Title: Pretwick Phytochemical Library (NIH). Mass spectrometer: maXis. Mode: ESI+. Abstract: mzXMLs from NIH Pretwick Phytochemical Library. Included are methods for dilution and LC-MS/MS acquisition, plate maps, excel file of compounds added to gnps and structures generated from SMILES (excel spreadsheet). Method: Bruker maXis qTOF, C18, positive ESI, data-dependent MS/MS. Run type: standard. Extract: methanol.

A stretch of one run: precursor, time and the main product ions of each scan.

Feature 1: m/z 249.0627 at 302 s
103.0536=53; 105.0695=100; 106.8459=34; 107.0867=31; 109.1042=26; 116.0660=22; 119.0503=23; 121.0609=22; 128.0599=35; 129.0699=47; 130.0718=22; 131.0816=39; 133.0696=24; 142.0759=53; 143.0893=25; 146.1091=24; 147.0812=22; 147.1189=23; 149.1342=38; 150.1348=22; 151.0816=37; 155.0790=24; 157.0632=35; 158.1013=25; 159.1151=24; 160.0857=27; 168.1007=24; 173.0969=36; 175.0782=30; 176.1557=28; 177.1344=22; 183.0845=31; 186.1328=24; 191.0387=30; 196.0669=24; 231.1378=28

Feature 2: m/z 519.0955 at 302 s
157.0033=53; 158.9445=21; 159.1177=42; 166.0683=34; 176.8114=5; 209.0428=5; 253.7573=48; 271.1294=97; 272.1293=38; 272.2458=35; 289.1436=100; 291.1092=40; 297.0478=13; 312.1567=32; 325.9709=54; 334.2152=36; 369.0092=28; 376.8962=38; 412.8490=33; 415.1492=9; 429.2698=37; 451.4855=5; 457.7682=17

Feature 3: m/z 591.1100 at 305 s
113.0919=16; 130.0739=12; 133.8485=18; 136.1470=15; 145.1003=13; 161.0868=13; 163.1181=17; 172.0849=12; 179.0625=15; 219.1000=23; 243.1944=11; 247.1233=10; 256.8257=15; 259.1818=11; 261.0950=13; 261.1480=100; 262.1452=36; 281.9557=10; 307.1494=54; 307.1866=14; 307.2157=10; 308.1675=12; 311.1831=14; 316.9853=16; 325.1590=17; 351.8294=17; 366.9167=11; 390.1513=11; 443.8274=10; 462.0144=14; 478.0089=12; 479.9255=13; 496.8054=13; 551.1144=14; 554.1696=14; 583.0939=11

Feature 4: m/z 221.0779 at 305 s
101.8951=29; 105.0716=66; 107.0910=47; 113.0241=55; 115.0539=36; 115.9779=40; 117.0693=43; 119.9618=38; 123.0353=35; 128.0706=31; 129.0771=37; 130.0739=68; 135.0832=40; 135.1179=33; 137.0542=48; 145.1027=100; 146.1042=45; 149.0199=30; 163.1202=42; 183.0446=38; 209.0756=50

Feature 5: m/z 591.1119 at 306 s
96.0956=10; 100.9590=9; 107.0857=8; 121.8724=8; 135.1179=15; 139.1170=8; 145.1024=6; 160.1510=8; 162.1064=8; 163.1132=23; 164.0839=7; 164.1221=8; 173.8097=6; 175.1110=6; 175.1400=9; 179.1504=6; 180.1534=8; 190.0934=7; 195.0759=7; 202.7612=7; 221.1595=7; 228.9039=7; 243.9772=9; 247.1238=6; 255.0777=9; 261.1455=100; 262.1485=16; 276.1608=7; 278.7964=7; 307.1498=54; 308.1582=20; 311.0462=7; 325.1734=7; 342.1571=6; 364.8875=6; 388.8904=8

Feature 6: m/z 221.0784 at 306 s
105.0684=53; 109.0605=42; 117.0720=60; 121.0718=46; 129.0680=46; 130.0785=60; 133.0691=52; 141.0723=33; 141.0888=17; 145.1005=100; 148.0060=44; 148.0666=18; 157.0641=53; 163.1162=52

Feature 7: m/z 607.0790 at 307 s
147.9866=28; 177.0468=16; 177.0892=24; 201.9346=14; 204.9607=32; 238.7364=14; 243.0983=34; 248.9281=23; 251.0378=27; 277.0942=27; 320.1718=21; 322.1442=23; 323.1310=100; 324.1180=37; 324.2086=35; 325.1734=15; 341.0609=30; 354.9798=23; 383.8341=3; 388.8590=25; 421.0905=29; 457.8401=23; 506.0508=3; 522.7634=17; 538.4051=21; 548.7807=3; 562.7673=31; 604.9604=13

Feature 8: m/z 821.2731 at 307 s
140.1660=3; 167.1111=19; 261.1425=22; 301.9073=19; 326.7220=3; 326.8983=16; 329.9714=20; 354.9048=9; 375.7028=3; 380.1756=26; 391.0914=9; 414.8244=16; 426.3508=20; 438.7810=27; 479.1018=17; 486.2202=12; 513.7200=12; 523.0137=15; 537.1129=22; 537.3914=100; 537.5234=9; 538.3974=68; 539.0981=11; 539.3925=25; 540.4020=17; 543.8776=7; 547.0989=12; 558.7565=28; 559.3354=12; 593.6859=3; 634.3224=14; 643.7458=15; 677.0961=16; 690.3195=17; 788.4022=11; 819.4149=13

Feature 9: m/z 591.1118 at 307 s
107.0907=13; 112.9585=9; 117.0671=12; 125.9643=11; 134.0719=15; 135.1180=10; 145.0994=9; 161.0943=11; 161.1221=10; 163.1157=10; 163.1229=11; 164.1143=9; 167.0956=11; 175.1425=9; 191.1018=11; 217.0762=9; 218.8918=10; 221.1464=19; 222.0245=10; 222.9478=11; 225.8995=10; 242.9275=13; 247.1458=13; 261.1478=100; 262.1491=17; 290.6879=9; 306.6809=12; 307.1595=30; 308.1477=20; 311.1514=9; 373.0917=10; 428.0536=11; 445.8380=13; 506.0931=9; 516.8054=10; 567.3278=11

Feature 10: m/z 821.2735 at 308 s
128.9572=26; 242.3044=15; 249.1272=10; 256.0225=21; 294.1218=22; 315.1029=16; 339.8782=27; 349.0127=18; 393.3064=20; 395.2389=22; 406.7285=27; 410.9661=19; 435.8217=12; 449.2653=17; 455.0717=16; 470.9251=14; 515.2275=12; 530.8670=11; 533.4611=21; 537.1633=12; 537.3854=100; 538.3883=36; 539.3923=17; 544.0583=14; 566.4653=13; 584.9551=18; 608.7452=18; 627.0697=29; 644.0940=13; 670.1378=16; 681.1257=17; 703.0583=18; 707.3763=24; 768.7598=14; 799.5619=13; 819.2095=11

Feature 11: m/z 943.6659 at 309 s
217.0968=85; 262.9152=11; 322.1406=37; 326.9703=48; 361.2129=63; 372.8766=96; 387.2202=67; 412.9012=59; 482.7856=54; 483.7132=39; 514.7942=57; 522.0492=57; 546.6335=83; 552.3766=57; 555.1071=54; 555.9561=54; 569.7625=41; 652.4453=61; 693.0938=76; 718.8192=78; 719.8815=96; 724.2455=59; 725.0331=41; 728.7033=67; 735.4130=83; 751.5139=20; 768.2690=76; 770.7369=83; 784.6903=65; 785.6551=80; 785.6942=52; 831.7154=100; 836.4459=65; 881.3196=54; 921.5867=52

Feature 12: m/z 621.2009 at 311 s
168.0827=9; 182.9183=32; 231.0319=33; 244.1392=37; 280.9910=35; 288.9772=10; 321.3377=24; 324.9082=27; 361.2246=25; 369.3037=32; 372.8808=27; 396.2016=26; 398.8046=28; 409.1571=28; 410.0634=27; 436.9753=35; 443.7986=25; 473.2912=36; 482.0518=32; 482.2309=20; 503.9336=28; 522.3727=29; 537.1318=37; 537.3856=36; 538.4011=35; 551.0963=28; 555.1383=54; 565.1072=28; 566.1441=38; 573.1530=34; 574.1612=26; 619.0771=28; 619.4035=100

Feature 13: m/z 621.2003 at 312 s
213.1649=23; 215.1279=23; 272.2130=21; 315.0115=14; 332.2461=27; 341.1752=12; 369.9389=12; 383.9885=26; 384.8939=19; 409.1531=17; 436.9740=21; 488.3383=24; 491.2410=28; 537.1200=24; 537.4409=22; 538.3918=20; 544.6861=18; 551.0963=16; 555.0045=29; 555.1444=17; 573.1401=24; 573.1792=20; 574.1851=18; 575.1488=18; 586.8638=19; 617.0040=23; 618.1861=16; 619.0475=23; 619.3347=28; 619.4056=100

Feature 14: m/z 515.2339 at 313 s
143.0185=100; 181.9103=13; 195.1012=21; 219.1281=48; 233.0845=42; 245.0263=23; 270.1384=43; 273.0543=35; 318.0958=35; 322.0838=29; 326.9922=22; 333.0229=25; 350.0849=42; 369.0360=45; 369.0628=13; 369.1813=53; 376.1663=51; 387.0953=31; 397.1490=33; 401.2141=27; 402.2188=23; 424.8362=43; 433.8178=36; 447.1550=34; 472.2613=5; 481.1607=23; 499.1866=27; 513.3126=53

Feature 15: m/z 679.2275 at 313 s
112.9650=69; 118.9331=59; 126.0672=60; 135.0070=91; 154.0991=74; 156.9384=100; 166.0478=74; 196.9402=52; 265.8733=40; 284.9952=62; 294.3270=64; 315.9942=59; 321.0695=52; 326.8711=78; 329.1154=52; 342.8940=81; 359.1357=47; 361.2472=55; 364.7852=48; 369.8890=53; 377.9401=55; 389.2440=60; 417.0491=50; 423.0330=47; 437.1944=57; 476.2443=55; 502.8930=43; 522.7775=47; 523.8292=41; 525.9677=60; 540.8559=76; 553.4862=84; 571.0986=43; 574.9720=60; 591.0957=45; 647.8380=47

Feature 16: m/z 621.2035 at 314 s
172.9817=36; 175.0295=24; 205.0891=41; 239.1061=40; 249.8757=5; 267.0136=46; 270.9993=50; 283.9613=30; 314.8560=55; 317.6840=36; 330.9702=40; 338.1087=37; 399.2219=30; 421.8344=30; 423.8684=18; 434.8131=32; 437.1902=11; 456.9168=44; 467.3477=42; 537.4008=39; 538.4055=39; 545.3736=29; 546.6292=38; 555.1458=38; 563.2967=28; 565.1262=37; 573.1600=35; 575.3539=29; 577.3416=9; 588.1806=20; 619.0869=20; 619.4028=100

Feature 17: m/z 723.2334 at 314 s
184.7857=10; 270.9698=64; 287.9056=56; 348.8272=10; 348.9202=72; 352.9655=66; 369.1392=86; 375.2326=90; 380.0478=100; 403.8642=74; 412.1658=66; 423.0207=24; 438.1979=52; 445.1832=92; 449.8988=34; 460.8477=46; 464.7697=82; 472.9794=48; 487.0804=60; 537.3716=54; 538.7704=56; 541.0549=40; 543.1495=68; 547.3461=58; 553.1024=18; 577.1072=68; 578.9686=62; 590.1202=10; 596.9205=56; 639.7984=74; 641.3297=58; 665.0784=52; 675.1094=40; 702.3996=54; 711.9368=88

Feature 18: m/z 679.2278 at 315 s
120.0797=80; 165.0900=57; 198.1879=90; 231.0587=63; 254.9063=67; 258.9930=83; 273.1627=55; 279.1523=75; 315.1492=72; 328.8880=58; 329.2526=62; 340.8884=83; 344.8501=60; 358.0503=85; 370.8351=83; 373.2075=55; 376.1700=67; 392.2655=70; 393.1096=80; 425.0617=58; 483.8755=68; 496.0387=60; 496.8192=62; 506.0803=75; 563.9960=67; 566.1307=57; 572.1218=65; 573.7980=62; 591.5885=78; 603.4004=58; 618.7849=55; 628.7960=58; 634.8042=57; 677.1070=100; 677.3867=55; 677.4644=73

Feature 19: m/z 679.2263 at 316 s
141.0180=62; 185.2135=90; 194.0517=63; 242.1499=84; 266.8868=63; 290.2982=83; 305.1357=86; 314.1925=67; 353.9497=63; 361.8149=68; 381.2283=57; 382.2514=92; 389.2469=68; 408.3644=87; 413.3020=76; 429.2740=62; 438.1980=60; 444.8306=63; 478.2401=65; 481.1170=83; 492.9452=83; 502.8574=62; 504.3268=57; 520.2233=100; 520.5002=60; 532.6025=65; 561.3240=60; 567.1531=65; 585.7264=62; 591.1384=83; 606.4109=68; 607.7987=65; 633.1406=60; 634.1225=60; 634.3480=57; 658.5402=83

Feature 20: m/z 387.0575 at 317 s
105.0656=31; 140.9164=45; 150.1226=46; 157.0208=10; 165.8299=5; 175.0175=100; 189.0961=52; 232.0798=46; 234.9173=47; 239.9991=38; 241.1598=40; 242.2149=26; 260.1346=32; 267.1632=31; 275.0508=39; 287.1429=44; 325.0445=39; 331.1289=47

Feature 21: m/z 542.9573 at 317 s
107.0476=51; 107.9680=43; 140.1567=39; 165.0900=45; 178.0654=63; 185.0185=42; 196.8564=41; 241.1165=31; 242.9278=35; 251.9534=42; 261.1146=41; 263.7067=30; 264.8974=46; 270.9207=41; 273.0570=40; 292.0268=32; 307.0648=29; 308.0421=85; 314.8737=34; 318.8487=39; 322.0497=40; 325.0624=34; 336.0515=32; 338.1124=43; 341.0134=42; 348.4260=54; 349.1173=33; 353.8898=37; 368.0197=30; 401.2125=100; 408.0869=28; 409.1949=46; 433.9587=41; 481.1702=48; 498.3864=47; 540.4117=30

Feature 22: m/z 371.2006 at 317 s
97.1011=12; 104.0704=12; 115.1308=13; 129.9538=11; 137.1290=10; 137.1499=15; 152.0602=17; 156.9061=11; 160.8420=11; 208.8630=13; 211.2051=12; 218.0011=7; 226.1931=9; 247.8820=15; 263.9621=8; 266.9421=7; 268.2625=100; 269.2647=42; 270.2659=8; 270.8781=5; 271.2910=5; 282.9963=9; 298.6897=3; 299.1887=7; 312.8885=9; 348.9054=2

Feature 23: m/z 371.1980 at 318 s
160.9858=20; 177.0071=21; 211.2107=20; 227.1071=21; 253.9411=25; 268.2626=100; 269.2628=65; 272.8074=24; 311.0217=23; 324.3199=14; 333.0662=23

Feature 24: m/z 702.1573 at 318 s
116.9703=21; 133.0622=100; 175.9548=41; 190.9286=22; 218.1039=50; 224.8987=26; 241.9546=38; 322.1729=33; 390.9538=29; 407.8334=41; 420.7476=35; 421.2621=30; 424.1592=49; 436.2127=24; 437.1859=37; 438.1977=35; 438.2519=20; 454.2467=69; 454.3082=17; 454.9957=15; 455.2547=34; 483.2451=26; 485.7553=35; 505.7930=39; 514.9795=37; 565.1733=19; 579.0929=35; 580.8760=16; 581.1254=19; 595.1321=27; 617.5327=11; 619.6711=18; 681.8640=15

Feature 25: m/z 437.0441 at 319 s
135.0879=88; 136.9960=42; 160.0906=90; 182.0954=54; 186.1707=94; 197.0882=67; 203.0306=77; 229.0937=77; 241.0700=44; 245.0572=63; 259.0986=60; 284.9547=63; 286.2194=100; 287.9932=65; 293.8251=63; 295.0887=73; 302.9665=75; 303.1225=52; 304.1940=81; 346.9376=87; 421.9609=69; 426.9840=27; 431.2387=27; 434.1450=50; 435.2529=62

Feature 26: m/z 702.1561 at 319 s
107.9637=27; 109.0688=23; 158.9669=24; 161.0161=35; 193.1294=30; 203.1469=29; 241.2554=25; 242.1187=26; 249.1462=33; 252.9620=28; 291.1565=28; 306.1411=28; 335.8178=26; 386.0893=39; 392.2653=25; 396.8670=25; 410.1034=23; 410.2243=32; 413.7024=23; 420.8864=34; 423.2702=24; 436.1669=30; 436.2499=26; 437.1920=97; 438.1974=28; 451.8045=33; 453.1493=39; 454.1894=29; 454.2545=100; 455.2579=68; 466.2661=36; 468.2255=26; 513.1068=24; 581.9413=23; 583.1320=28; 641.1277=25

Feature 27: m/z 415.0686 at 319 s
99.0979=2; 103.0532=12; 104.0630=9; 107.0830=12; 111.0440=6; 115.0240=7; 117.0640=6; 118.9091=6; 119.0863=100; 120.0859=7; 121.1484=6; 129.0500=5; 131.1111=4; 133.0714=9; 134.0651=7; 135.0820=33; 136.0798=6; 137.0240=6; 139.1030=2; 141.0699=6; 145.1411=2; 176.0842=7; 179.0066=6; 191.8537=6; 210.9071=6; 238.9210=6; 282.2533=7; 283.0028=5; 289.0164=9; 312.1213=6; 332.0712=6; 355.1599=4; 366.1166=4; 369.2269=7

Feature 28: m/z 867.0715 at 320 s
221.8912=3; 231.9796=3; 251.1703=3; 251.7731=3; 280.8907=3; 287.2439=2; 288.9127=3; 292.1422=3; 330.1342=3; 344.9349=4; 349.1617=3; 353.0252=2; 356.3987=3; 356.9513=3; 365.2527=3; 368.0805=2; 412.0201=2; 414.9502=2; 437.1854=5; 451.7156=4; 453.1674=100; 453.3626=3; 454.1684=19; 454.9250=3; 454.9956=3; 455.1647=13; 456.1462=3; 456.1712=5; 469.8764=2; 548.9720=2; 553.9683=3; 586.6945=2; 692.7848=2; 716.1965=4; 753.2009=3; 775.7234=3

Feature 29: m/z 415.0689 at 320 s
102.0459=4; 103.0592=6; 104.0639=4; 105.0725=4; 107.0859=11; 108.0911=3; 111.0398=4; 115.0475=3; 117.0702=4; 118.8766=3; 118.9656=3; 119.0864=100; 120.0918=25; 129.0523=3; 129.9832=3; 133.0278=2; 133.0652=4; 134.0697=3; 135.0801=12; 136.0845=5; 145.1076=2; 156.0993=3; 159.0473=3; 189.0523=3; 198.9732=3; 199.1108=3; 208.0918=4; 219.0603=3; 229.1300=4; 252.9653=3; 285.9233=5; 296.1942=3; 355.1864=3

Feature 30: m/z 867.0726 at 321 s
151.8197=2; 155.8632=2; 256.7654=2; 265.9966=2; 320.9952=2; 324.3594=2; 334.7393=3; 343.8050=2; 360.0038=2; 384.1795=3; 390.7022=2; 394.8675=3; 403.9642=3; 406.9137=3; 427.0912=3; 437.1858=4; 437.1922=3; 438.1985=3; 445.1160=2; 451.0755=2; 453.1677=100; 453.8376=3; 454.1703=34; 455.1654=24; 456.1613=5; 456.1877=4; 495.7373=2; 538.1285=2; 541.2216=3; 605.0442=2; 779.0423=2

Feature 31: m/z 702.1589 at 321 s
107.0805=56; 107.9679=43; 119.0850=38; 133.9799=52; 135.0001=38; 175.0742=61; 181.0871=52; 195.1095=46; 202.0903=33; 210.0266=48; 218.1217=63; 258.8297=43; 270.2462=36; 278.1324=55; 283.9345=47; 295.1094=62; 311.1518=48; 313.0149=63; 322.2659=49; 334.1642=40; 366.9285=47; 390.2380=35; 436.2586=51; 437.0987=34; 437.1980=100; 438.2018=90; 454.2600=93; 455.2682=76; 466.2635=42; 475.1374=60; 477.7831=40; 484.1076=42; 486.7254=39; 511.1253=34; 615.3439=45; 624.8396=53

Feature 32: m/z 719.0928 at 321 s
125.0525=4; 125.8327=6; 143.0841=4; 187.0544=5; 220.0895=4; 242.7758=4; 242.9526=4; 245.1882=5; 288.0407=4; 289.2072=6; 303.1226=4; 307.1833=6; 312.8814=9; 349.0726=5; 362.8188=3; 369.8814=6; 402.9168=5; 416.9069=4; 418.3670=5; 422.4437=6; 431.1811=6; 437.1938=100; 437.2556=6; 437.6690=4; 438.1957=39; 438.8272=5; 439.2003=12; 440.3629=4; 440.4589=5; 441.7589=4; 453.1595=4; 459.1616=4; 471.0854=4; 551.2550=8; 565.1335=4; 569.3117=4

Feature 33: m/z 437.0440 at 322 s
108.0921=20; 119.0873=56; 138.9670=21; 143.0818=15; 153.0263=21; 155.0023=25; 163.1091=27; 166.0351=20; 167.0033=22; 173.1441=13; 184.9942=27; 187.1798=21; 188.9046=16; 219.0575=31; 223.8763=32; 241.0610=24; 256.0421=19; 261.0214=16; 277.0748=18; 303.1216=100; 336.0809=13; 371.2302=19; 395.2594=28; 405.2014=16; 405.4499=24; 406.1635=14; 407.0986=17; 407.1716=18; 426.8282=23; 427.9268=22; 428.3098=20

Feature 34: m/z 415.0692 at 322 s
95.9475=3; 96.1016=3; 99.9120=3; 102.0057=3; 102.0198=3; 103.0577=4; 104.0583=3; 104.1029=3; 105.0793=3; 106.0738=3; 107.0832=9; 110.8827=3; 115.0539=6; 115.1288=4; 117.0697=6; 118.8897=3; 118.9787=3; 119.0861=100; 120.0884=12; 129.0343=4; 133.0647=4; 135.0071=3; 135.0805=14; 136.0838=6; 157.1081=4; 176.0527=3; 192.0690=3; 193.0993=3; 195.1930=3; 311.9951=3; 320.0978=3; 372.2509=3

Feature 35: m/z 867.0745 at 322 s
123.9489=3; 164.9188=3; 176.8194=3; 212.0738=3; 232.8233=2; 259.9197=3; 306.7511=4; 338.3139=4; 339.8935=3; 340.3597=2; 356.9856=3; 363.2134=3; 364.9152=2; 382.3096=4; 394.2115=2; 408.7065=2; 429.2206=2; 432.4800=3; 437.1952=5; 437.2399=3; 437.7067=2; 438.6691=3; 441.9391=3; 451.9362=2; 453.0876=2; 453.1687=100; 453.8761=3; 454.1706=28; 455.1684=16; 456.1680=3; 537.3950=3; 619.1021=2; 622.7523=2; 641.2243=2; 681.4127=2; 823.6545=2

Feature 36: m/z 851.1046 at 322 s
245.1136=3; 249.9640=3; 254.8302=2; 303.8196=2; 377.9519=2; 383.2324=2; 392.0411=2; 397.1927=2; 435.7519=2; 436.7975=2; 436.9421=2; 437.1953=100; 438.1987=34; 439.1977=12; 439.2445=4; 440.1971=2; 455.2042=3; 459.8445=2

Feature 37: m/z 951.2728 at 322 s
128.9552=5; 141.8512=4; 227.1041=4; 260.9410=6; 300.3294=5; 324.1768=5; 335.1183=4; 359.2039=6; 386.6961=6; 394.1799=6; 401.1572=4; 403.8964=5; 435.4985=6; 435.8350=4; 436.0718=4; 436.9659=7; 437.0574=7; 437.1923=100; 437.2904=6; 438.1938=44; 439.1859=12; 440.3214=4; 445.9565=6; 455.2000=6; 492.8305=5; 530.8726=6; 537.3857=4; 538.4077=6; 540.3704=4; 583.3928=4; 641.8494=4; 764.9996=5; 770.6827=5; 776.2678=5; 849.0889=4; 936.9863=5

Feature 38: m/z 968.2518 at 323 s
132.9843=41; 220.2521=30; 246.9242=21; 281.9260=25; 289.1363=40; 320.1829=21; 357.1473=26; 363.1793=23; 414.1605=22; 418.8763=37; 426.9269=40; 427.1696=30; 434.2285=28; 437.1918=22; 438.1945=31; 453.1714=100; 454.1617=60; 454.2111=25; 455.1533=25; 455.1830=25; 459.1874=38; 514.9349=24; 523.1647=22; 539.3207=29; 557.1636=33; 558.9785=26; 570.5332=28; 657.1163=31; 684.1169=31; 707.1818=30; 709.6556=28; 774.1232=28; 782.0900=26; 809.9973=26; 866.9807=31; 959.6436=22

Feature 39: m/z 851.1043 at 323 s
108.0196=5; 146.0923=6; 156.9883=6; 237.0727=5; 240.1748=5; 243.1077=5; 244.9327=6; 276.8593=7; 327.9249=7; 338.7714=8; 339.9337=6; 346.0264=5; 377.0004=8; 414.8328=6; 418.2042=8; 428.1241=5; 430.7473=7; 437.1947=100; 438.1906=12; 438.2562=6; 440.2039=5; 467.1971=7; 471.0724=7; 538.4213=5; 565.1292=9; 567.1436=5; 567.6982=7; 585.8419=5; 600.1341=5; 614.9489=5; 633.1254=8; 706.2607=5; 722.0624=5; 807.9810=9; 808.0238=5; 810.0477=5

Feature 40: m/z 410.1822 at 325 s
207.0233=28; 217.0882=24; 218.0423=42; 227.1070=5; 229.9381=43; 261.1950=49; 280.1242=28; 282.2635=47; 290.8342=38; 309.3709=54; 323.7683=11; 371.1610=100
